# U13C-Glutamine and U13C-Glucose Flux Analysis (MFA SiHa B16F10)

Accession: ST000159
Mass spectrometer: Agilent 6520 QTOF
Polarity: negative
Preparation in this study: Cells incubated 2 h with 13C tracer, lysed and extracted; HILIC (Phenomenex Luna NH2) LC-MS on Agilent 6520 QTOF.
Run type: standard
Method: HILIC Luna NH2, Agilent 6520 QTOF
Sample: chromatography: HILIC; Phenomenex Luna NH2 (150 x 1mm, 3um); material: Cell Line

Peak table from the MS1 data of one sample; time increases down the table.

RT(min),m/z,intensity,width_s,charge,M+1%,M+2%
22.02,242.879,1.1e3,37,-,-,-
22.03,138.943,1.7e3,10,-,-,-
22.03,390.869,1.4e3,7,-,-,-
22.03,313.993,1.3e3,33,-,-,-
22.03,361.195,1.3e3,84,-,-,-
22.05,348.922,2.0e3,372,-,-,-
22.05,551.808,1.4e3,24,-,-,-
22.05,314.989,1.2e3,105,-,-,-
22.05,499.850,1.1e3,55,-,-,-
22.07,238.876,1.3e3,45,-,-,-
22.07,454.799,1.1e3,159,-,-,-
22.08,202.062,1.2e3,25,-,-,-
22.08,432.263,1.2e3,8,-,-,-
22.10,448.994,1.2e3,61,-,-,-
22.10,236.879,9.7e2,9,-,-,-
22.13,372.962,1.3e3,20,-,-,-
22.13,235.928,1.2e3,48,-,-,-
22.13,162.897,1.1e3,15,-,-,-
22.13,116.972,1.0e3,7,-,-,-
22.13,332.903,9.6e2,21,-,-,-
22.15,314.887,1.4e3,21,-,-,-
22.15,360.943,1.0e3,55,-,-,-
22.17,519.851,1.5e3,9,-,-,-
22.17,438.973,1.4e3,9,-,-,-
22.17,293.051,1.1e3,9,-,-,-
22.17,516.953,9.9e2,6,-,-,-
22.17,282.074,9.8e2,8,-,-,-
22.18,196.909,2.1e3,14,-,-,-
22.18,390.863,1.3e3,11,-,-,-
22.18,880.024,1.0e3,101,-,-,-
22.20,289.069,1.0e3,11,-,-,-
22.20,444.962,9.3e2,18,-,-,-
22.22,492.806,1.8e3,101,-,-,-
22.22,404.982,1.2e3,19,-,-,-
22.22,596.802,1.2e3,25,-,-,-
22.22,260.926,1.2e3,48,-,-,-
22.22,441.878,1.1e3,64,-,-,-
22.22,374.858,1.0e3,18,-,-,-
22.25,257.934,2.0e3,8,-,-,-
22.25,492.813,1.7e3,8,-,-,-
22.25,313.904,1.1e3,41,-,-,-
22.25,494.938,1.0e3,14,-,-,-
22.25,416.275,9.9e2,13,-,-,-
22.27,330.912,2.4e3,27,-,-,-
22.27,116.968,1.0e3,10,-,-,-
22.27,176.943,1.0e3,6,-,-,-
22.27,453.802,1.0e3,51,-,-,-
22.27,708.778,9.6e2,58,-,-,-
22.28,233.051,1.5e3,29,-,-,-
22.28,432.267,1.5e3,71,-,-,-
22.28,373.872,1.1e3,87,-,-,-
22.28,657.795,1.0e3,47,-,-,-
22.30,240.877,2.2e3,70,-,-,-
22.30,291.108,1.8e3,86,-,-,-
22.30,170.010,1.4e3,36,-,-,-
22.30,372.964,1.4e3,8,-,-,-
22.32,192.078,1.5e3,6,-,-,-
22.32,442.876,1.0e3,91,-,-,-
22.33,438.967,1.5e3,26,-,-,-
22.33,273.017,1.4e3,67,-,-,-
22.33,209.074,1.1e3,62,-,-,-
22.33,236.875,1.0e3,8,-,-,-
22.33,296.891,9.7e2,31,-,-,-
22.33,319.895,9.6e2,40,-,-,-
22.35,639.787,1.2e3,61,-,-,-
22.37,276.888,1.4e3,13,-,-,-
22.37,377.193,1.2e3,67,-,-,-
22.37,358.008,1.2e3,59,-,-,-
22.37,374.852,1.1e3,20,-,-,-
22.38,705.990,1.2e3,7,-,-,-
22.38,297.033,1.0e3,17,-,-,-
22.42,314.891,1.4e3,16,-,-,-
22.42,289.069,1.0e3,40,-,-,-
22.43,332.986,1.3e3,9,-,-,-
22.45,277.127,1.5e3,164,-,-,-
22.45,655.793,1.2e3,44,-,-,-
22.45,332.896,9.7e2,25,-,-,-
22.45,286.051,9.5e2,9,-,-,-
22.47,316.932,1.3e3,54,-,-,-
22.47,478.845,1.2e3,59,-,-,-
22.47,416.272,1.2e3,39,-,-,-
22.47,499.852,1.0e3,20,-,-,-
22.48,613.792,1.3e3,20,-,-,-
22.50,500.846,2.1e3,39,-,-,-
22.50,211.079,1.1e3,26,-,-,-
22.50,282.071,1.1e3,27,-,-,-
22.50,353.130,1.1e3,10,-,-,-
22.52,593.785,1.0e3,36,-,-,-
22.52,614.795,9.8e2,9,-,-,-
22.52,160.900,9.5e2,39,-,-,-
22.53,416.876,2.3e3,8,-,-,-
22.53,519.850,1.7e3,13,-,-,-
22.53,372.964,1.3e3,6,-,-,-
22.55,334.151,2.1e3,134,1,29,-
22.55,192.077,1.7e3,12,-,-,-
22.55,596.804,1.3e3,26,-,-,-
22.55,296.086,1.1e3,27,-,-,-
22.55,176.943,1.1e3,10,-,-,-
22.55,369.005,1.0e3,23,-,-,-
22.55,516.948,9.8e2,48,-,-,-
22.57,237.877,1.5e3,75,-,-,-
22.58,339.902,1.7e3,102,-,-,-
22.58,468.855,1.3e3,156,-,-,-
22.58,202.059,1.2e3,30,-,-,-
22.58,272.948,9.1e2,20,-,-,-
22.60,439.883,1.7e3,128,-,-,-
22.60,254.028,1.3e3,18,-,-,-
22.60,441.880,1.1e3,27,-,-,-
22.62,444.960,1.1e3,35,-,-,-
22.62,494.935,1.0e3,25,-,-,-
22.63,255.240,1.4e3,22,-,-,-
22.63,509.737,1.3e3,31,-,-,-
22.63,499.848,1.2e3,91,-,-,-
22.63,494.943,1.0e3,23,-,-,-
22.63,448.991,1.0e3,31,-,-,-
22.63,319.891,1.0e3,73,-,-,-
22.65,595.791,1.6e3,9,-,-,-
22.65,705.997,1.2e3,41,-,-,-
22.67,983.002,1.1e3,98,-,-,-
22.67,208.940,1.1e3,39,-,-,-
22.67,286.053,9.6e2,9,-,-,-
22.67,452.816,9.3e2,32,-,-,-
22.67,377.187,9.3e2,8,-,-,-
22.68,330.910,2.3e3,71,-,-,-
22.68,390.869,1.7e3,78,-,-,-
22.68,259.926,1.5e3,16,-,-,-
22.68,295.892,1.4e3,7,-,-,-
22.68,313.990,1.4e3,5,-,-,-
22.68,450.944,1.1e3,14,-,-,-
22.70,537.810,1.4e3,68,-,-,-
22.70,499.853,1.1e3,10,-,-,-
22.70,272.892,1.0e3,23,-,-,-
22.72,270.946,2.3e3,81,-,-,-
22.72,734.770,1.4e3,65,-,-,-
22.73,340.987,1.5e3,31,-,-,-
22.73,374.860,1.2e3,25,-,-,-
22.75,516.804,1.5e3,59,-,-,-
22.77,295.897,1.6e3,41,-,-,-
22.77,176.947,9.2e2,5,-,-,-
22.78,432.838,2.5e3,56,-,-,-
22.78,595.785,1.9e3,129,-,-,-
22.78,254.027,1.1e3,25,-,-,-
22.80,174.066,2.2e3,23,-,-,-
22.80,638.786,1.9e3,217,-,-,-
22.80,596.793,1.6e3,23,-,-,-
22.80,501.845,9.8e2,77,-,-,-
22.83,252.933,2.1e3,7,-,-,-
22.83,390.873,1.3e3,17,-,-,-
22.83,260.930,1.2e3,8,-,-,-
22.83,133.007,1.0e3,10,-,-,-
22.83,238.879,9.6e2,11,-,-,-
22.85,196.912,2.5e3,60,-,-,-
22.85,520.853,1.3e3,80,-,-,-
22.85,296.892,1.2e3,12,-,-,-
22.85,175.963,1.2e3,14,-,-,-
22.87,516.938,1.0e3,7,-,-,-
22.87,397.046,9.9e2,21,-,-,-
22.87,116.968,9.4e2,32,-,-,-
22.88,519.854,1.8e3,190,-,-,-
22.88,276.888,1.6e3,11,-,-,-
22.88,318.152,1.3e3,9,-,-,-
22.88,332.988,1.2e3,22,-,-,-
22.88,211.077,1.2e3,22,-,-,-
22.88,450.937,1.1e3,37,-,-,-
22.90,372.956,1.3e3,7,-,-,-
22.90,235.926,1.2e3,60,-,-,-
22.90,400.869,1.2e3,57,-,-,-
22.90,478.850,1.0e3,5,-,-,-
22.90,543.966,9.3e2,22,-,-,-
22.92,434.977,2.1e3,161,-,-,-
22.92,581.955,1.2e3,23,-,-,-
22.92,317.898,1.0e3,7,-,-,-
22.93,252.929,2.2e3,21,-,-,-
22.93,257.932,2.0e3,10,-,-,-
22.93,404.985,1.5e3,25,-,-,-
22.93,276.111,9.7e2,30,-,-,-
22.95,438.972,1.6e3,30,-,-,-
22.95,259.930,1.6e3,23,-,-,-
22.95,332.995,1.2e3,20,-,-,-
22.95,380.912,1.2e3,26,-,-,-
22.95,422.998,1.0e3,22,-,-,-
22.95,282.072,9.6e2,28,-,-,-
22.95,208.942,9.6e2,28,-,-,-
22.97,208.078,2.5e3,17,-,-,-
22.97,194.912,2.2e3,12,-,-,-
22.97,441.878,1.2e3,77,-,-,-
22.97,170.009,1.1e3,37,-,-,-
22.98,500.844,2.1e3,155,-,-,-
22.98,240.879,1.5e3,13,-,-,-
22.98,373.869,1.3e3,13,-,-,-
22.98,478.841,1.1e3,8,-,-,-
22.98,374.864,1.1e3,7,-,-,-
22.98,175.172,9.6e2,6,-,-,-
22.98,611.796,9.2e2,106,-,-,-
23.00,580.820,1.8e3,129,-,-,-
23.00,313.994,1.5e3,61,-,-,-
23.00,260.926,1.3e3,22,-,-,-
23.00,547.950,1.0e3,22,-,-,-
23.00,413.059,1.0e3,5,-,-,-
23.00,716.762,9.6e2,60,-,-,-
